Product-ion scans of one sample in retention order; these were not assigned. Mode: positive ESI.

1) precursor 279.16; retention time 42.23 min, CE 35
+++ (over 20%):
204.88
++ (5 to 20%):
149.01; 166.87; 237.33; 260.67; 261.31

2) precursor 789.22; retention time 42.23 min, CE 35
+++ (over 20%):
469.49; 696.74; 707.91; 721.06; 752.80
++ (5 to 20%):
528.35; 700.93

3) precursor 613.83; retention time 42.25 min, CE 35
+++ (over 20%):
568.22

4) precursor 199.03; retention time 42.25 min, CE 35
+++ (over 20%):
68.90; 112.96; 140.14; 158.01; 180.92
++ (5 to 20%):
97.01; 100.01; 121.07; 123.13; 135.21; 152.90

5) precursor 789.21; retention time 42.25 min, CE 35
+++ (over 20%):
724.59; 735.26; 758.74; 781.79
++ (5 to 20%):
655.83

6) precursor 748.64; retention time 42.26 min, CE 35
+++ (over 20%):
576.50; 579.99; 629.88; 701.81; 712.68; 729.88; 730.90; 738.79

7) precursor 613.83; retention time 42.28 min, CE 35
+++ (over 20%):
213.02; 365.13; 550.95; 567.66
++ (5 to 20%):
576.88

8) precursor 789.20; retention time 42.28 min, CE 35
+++ (over 20%):
397.47; 636.22; 662.31; 752.67; 778.68
++ (5 to 20%):
465.92

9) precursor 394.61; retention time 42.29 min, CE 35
+++ (over 20%):
237.09; 241.19; 292.84; 331.06; 333.56; 336.21; 349.34; 362.00; 377.22
++ (5 to 20%):
151.05; 176.16; 295.11; 326.31; 338.88

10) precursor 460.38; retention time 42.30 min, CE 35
+++ (over 20%):
327.44; 373.41; 400.82; 414.01; 419.16

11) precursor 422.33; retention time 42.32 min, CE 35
+++ (over 20%):
391.07; 391.97; 405.09
++ (5 to 20%):
156.90; 195.10; 299.16; 308.90; 320.04; 363.21; 380.96
+ (up to 5%):
180.91; 306.05

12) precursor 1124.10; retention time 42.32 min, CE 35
+++ (over 20%):
566.09; 751.52; 773.60; 784.39; 792.14; 843.42; 992.20; 1027.00; 1094.25
++ (5 to 20%):
892.06

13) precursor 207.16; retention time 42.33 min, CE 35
+++ (over 20%):
88.98; 133.03; 144.95; 151.08
++ (5 to 20%):
177.08; 186.01
+ (up to 5%):
137.23; 184.83; 186.81

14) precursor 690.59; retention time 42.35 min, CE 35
+++ (over 20%):
390.65; 648.34; 653.74; 660.77; 672.62

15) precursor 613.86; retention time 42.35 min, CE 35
+++ (over 20%):
565.25; 577.79; 596.01

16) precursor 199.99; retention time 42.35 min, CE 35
+++ (over 20%):
158.87
++ (5 to 20%):
111.87; 182.11
+ (up to 5%):
163.98

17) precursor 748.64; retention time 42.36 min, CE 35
+++ (over 20%):
634.30; 643.94; 650.39; 703.92; 730.01; 730.92

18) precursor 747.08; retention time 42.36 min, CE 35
+++ (over 20%):
212.47; 333.34; 705.10; 716.25
++ (5 to 20%):
502.56

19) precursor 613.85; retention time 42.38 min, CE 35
+++ (over 20%):
301.21; 346.26; 467.57; 496.83; 559.72; 567.08; 567.89; 570.99; 587.23; 595.85; 596.59
++ (5 to 20%):
398.86; 424.93; 438.69

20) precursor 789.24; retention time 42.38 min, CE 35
+++ (over 20%):
488.35; 735.11; 742.33; 765.14; 770.91; 788.88
++ (5 to 20%):
683.53

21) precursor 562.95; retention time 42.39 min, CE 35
+++ (over 20%):
525.03

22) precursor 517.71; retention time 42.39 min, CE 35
+++ (over 20%):
305.28

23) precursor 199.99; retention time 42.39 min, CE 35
+++ (over 20%):
97.83; 158.88
++ (5 to 20%):
84.14; 100.09; 182.06
+ (up to 5%):
74.03; 82.92; 114.14; 157.90

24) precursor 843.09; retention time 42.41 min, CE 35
+++ (over 20%):
753.69

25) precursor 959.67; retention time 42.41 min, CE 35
+++ (over 20%):
419.22; 850.16; 855.51; 940.84

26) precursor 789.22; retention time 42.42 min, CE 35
+++ (over 20%):
702.65; 770.65
++ (5 to 20%):
766.98

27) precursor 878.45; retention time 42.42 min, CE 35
+++ (over 20%):
558.73; 782.26; 805.02

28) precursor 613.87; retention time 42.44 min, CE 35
+++ (over 20%):
250.39; 576.12

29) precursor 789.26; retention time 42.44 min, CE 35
+++ (over 20%):
748.10; 750.90; 752.94
++ (5 to 20%):
541.64

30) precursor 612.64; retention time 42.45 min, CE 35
+++ (over 20%):
326.24; 355.99

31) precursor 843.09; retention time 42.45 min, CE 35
+++ (over 20%):
359.19; 515.82; 584.89

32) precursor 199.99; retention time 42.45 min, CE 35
+++ (over 20%):
158.98
++ (5 to 20%):
111.01; 127.96

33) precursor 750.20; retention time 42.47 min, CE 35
+++ (over 20%):
263.21; 316.49; 731.50

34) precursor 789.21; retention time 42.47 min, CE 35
+++ (over 20%):
481.02; 784.86

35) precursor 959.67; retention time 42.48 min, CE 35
+++ (over 20%):
381.54; 419.40; 485.55; 736.61; 900.14

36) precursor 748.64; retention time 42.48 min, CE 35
+++ (over 20%):
619.41; 653.86; 730.65; 748.91

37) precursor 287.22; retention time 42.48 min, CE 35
+++ (over 20%):
245.52; 269.10
++ (5 to 20%):
157.17; 160.78; 182.92; 186.94; 199.26

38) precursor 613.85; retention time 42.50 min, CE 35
+++ (over 20%):
535.37

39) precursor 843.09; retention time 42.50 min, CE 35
+++ (over 20%):
595.65

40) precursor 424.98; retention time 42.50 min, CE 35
+++ (over 20%):
233.04; 380.49; 407.23

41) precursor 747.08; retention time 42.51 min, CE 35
+++ (over 20%):
742.51

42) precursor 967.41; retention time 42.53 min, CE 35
+++ (over 20%):
517.33

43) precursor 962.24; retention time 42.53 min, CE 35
+++ (over 20%):
397.26; 879.46

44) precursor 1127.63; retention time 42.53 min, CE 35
+++ (over 20%):
988.95

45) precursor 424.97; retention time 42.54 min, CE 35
+++ (over 20%):
289.42; 425.20
++ (5 to 20%):
384.13

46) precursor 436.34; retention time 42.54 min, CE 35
+++ (over 20%):
135.10; 339.12; 354.18; 390.56; 391.28
++ (5 to 20%):
211.09; 400.74; 418.97

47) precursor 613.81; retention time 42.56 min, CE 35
+++ (over 20%):
577.37; 591.38

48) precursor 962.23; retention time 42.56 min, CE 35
+++ (over 20%):
873.72; 916.84

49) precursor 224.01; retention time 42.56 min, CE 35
+++ (over 20%):
182.87; 207.09
+ (up to 5%):
178.08

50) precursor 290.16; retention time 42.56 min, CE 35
+++ (over 20%):
273.01
++ (5 to 20%):
148.94; 226.92; 241.02; 248.73
+ (up to 5%):
193.36; 271.86

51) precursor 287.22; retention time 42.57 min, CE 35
+++ (over 20%):
152.85; 187.23; 217.05; 269.50

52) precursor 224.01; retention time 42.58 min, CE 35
+++ (over 20%):
81.03; 182.88; 207.20
++ (5 to 20%):
165.47

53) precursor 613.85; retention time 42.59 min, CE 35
+++ (over 20%):
486.97; 517.38; 567.10; 568.28; 578.29; 595.78; 613.93

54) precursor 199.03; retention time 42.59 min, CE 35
+++ (over 20%):
110.79; 117.09; 157.89; 162.96; 171.15; 181.03
++ (5 to 20%):
71.00; 83.12; 85.99; 90.89; 96.62; 107.10; 128.79; 141.70

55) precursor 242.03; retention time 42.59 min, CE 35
+++ (over 20%):
200.89
++ (5 to 20%):
224.47

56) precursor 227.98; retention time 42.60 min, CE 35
+++ (over 20%):
186.89
++ (5 to 20%):
169.09

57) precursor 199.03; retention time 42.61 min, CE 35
+++ (over 20%):
82.75; 94.88; 97.18; 140.18; 157.71
++ (5 to 20%):
68.67; 110.74; 112.05; 121.16; 123.96; 125.34; 143.15; 163.21; 181.12

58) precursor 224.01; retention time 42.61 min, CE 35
+++ (over 20%):
139.09; 179.94; 182.91
++ (5 to 20%):
164.87; 224.13

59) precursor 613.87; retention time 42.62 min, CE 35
+++ (over 20%):
556.01; 596.87

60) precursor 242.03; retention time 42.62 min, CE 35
+++ (over 20%):
200.86; 224.03
++ (5 to 20%):
182.26; 184.04

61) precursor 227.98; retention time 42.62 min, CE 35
+++ (over 20%):
186.91; 204.48

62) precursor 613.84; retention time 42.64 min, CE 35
+++ (over 20%):
356.50; 578.81

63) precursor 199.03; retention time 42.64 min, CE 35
+++ (over 20%):
85.01; 95.17; 100.02; 107.02; 128.11; 156.96; 157.95; 170.84; 181.16
++ (5 to 20%):
71.00; 80.95; 92.97; 97.96; 163.01

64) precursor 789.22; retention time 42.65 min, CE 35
+++ (over 20%):
751.93; 774.42
++ (5 to 20%):
588.80; 675.21; 768.79

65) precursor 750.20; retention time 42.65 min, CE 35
+++ (over 20%):
727.06
++ (5 to 20%):
206.32; 216.28

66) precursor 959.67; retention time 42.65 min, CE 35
+++ (over 20%):
903.69
++ (5 to 20%):
557.91

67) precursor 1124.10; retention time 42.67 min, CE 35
+++ (over 20%):
371.16; 543.37; 695.37; 1033.93

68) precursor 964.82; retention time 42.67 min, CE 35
+++ (over 20%):
389.30; 745.31; 927.91
++ (5 to 20%):
825.06

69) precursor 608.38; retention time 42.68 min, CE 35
+++ (over 20%):
371.12; 589.01; 591.22
++ (5 to 20%):
475.56; 535.52; 547.28; 552.57

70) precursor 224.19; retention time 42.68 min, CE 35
+++ (over 20%):
182.80; 207.20
++ (5 to 20%):
200.87

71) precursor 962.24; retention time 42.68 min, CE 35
+++ (over 20%):
312.97; 470.22; 665.60; 907.62

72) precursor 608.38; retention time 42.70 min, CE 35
+++ (over 20%):
591.34
++ (5 to 20%):
302.26; 308.64; 460.09; 476.27
+ (up to 5%):
397.14; 539.09

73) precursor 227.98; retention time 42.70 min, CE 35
+++ (over 20%):
186.92
++ (5 to 20%):
153.10; 197.38

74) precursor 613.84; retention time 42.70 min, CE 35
+++ (over 20%):
554.99; 576.28; 587.33
++ (5 to 20%):
405.28

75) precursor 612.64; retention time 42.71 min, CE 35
+++ (over 20%):
249.34; 465.83; 576.02; 606.76

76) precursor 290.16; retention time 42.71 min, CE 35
+++ (over 20%):
226.92; 272.92
++ (5 to 20%):
113.03; 177.22; 196.86
+ (up to 5%):
167.12

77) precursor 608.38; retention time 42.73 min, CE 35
+++ (over 20%):
591.22
++ (5 to 20%):
221.00; 535.74

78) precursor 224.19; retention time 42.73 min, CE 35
+++ (over 20%):
182.83; 207.08
++ (5 to 20%):
127.69; 200.89
+ (up to 5%):
195.94

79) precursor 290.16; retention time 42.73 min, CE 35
+++ (over 20%):
226.90; 272.90
+ (up to 5%):
184.81

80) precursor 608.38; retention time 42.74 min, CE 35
+++ (over 20%):
408.42; 563.06; 591.87; 592.58
++ (5 to 20%):
415.34; 495.27

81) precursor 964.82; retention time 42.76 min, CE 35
+++ (over 20%):
532.31; 805.62; 890.88

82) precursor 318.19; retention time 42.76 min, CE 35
+++ (over 20%):
83.46; 185.19; 197.12; 277.10; 286.81

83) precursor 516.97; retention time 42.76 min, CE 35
+++ (over 20%):
316.95; 455.10; 498.29; 513.62

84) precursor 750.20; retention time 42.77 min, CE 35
+++ (over 20%):
431.30

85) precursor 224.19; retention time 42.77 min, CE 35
+++ (over 20%):
182.92; 207.21
++ (5 to 20%):
172.45; 175.06; 180.03; 181.00; 200.79

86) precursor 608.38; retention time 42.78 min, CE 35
+++ (over 20%):
591.40
++ (5 to 20%):
592.35

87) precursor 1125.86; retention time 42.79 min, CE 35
+++ (over 20%):
486.20; 761.83; 851.22

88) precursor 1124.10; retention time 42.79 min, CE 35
+++ (over 20%):
801.89

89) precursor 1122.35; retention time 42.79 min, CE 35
+++ (over 20%):
426.57; 656.10; 877.76; 970.20; 990.50; 1024.43; 1122.25

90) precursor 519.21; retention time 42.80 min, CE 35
+++ (over 20%):
360.31; 394.62; 482.97
++ (5 to 20%):
281.24; 478.29

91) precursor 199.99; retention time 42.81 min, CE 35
+++ (over 20%):
158.88
++ (5 to 20%):
181.98

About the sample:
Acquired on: LTQ-FT (Thermo Fisher Scientific)
Sample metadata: blank or medium control
Study: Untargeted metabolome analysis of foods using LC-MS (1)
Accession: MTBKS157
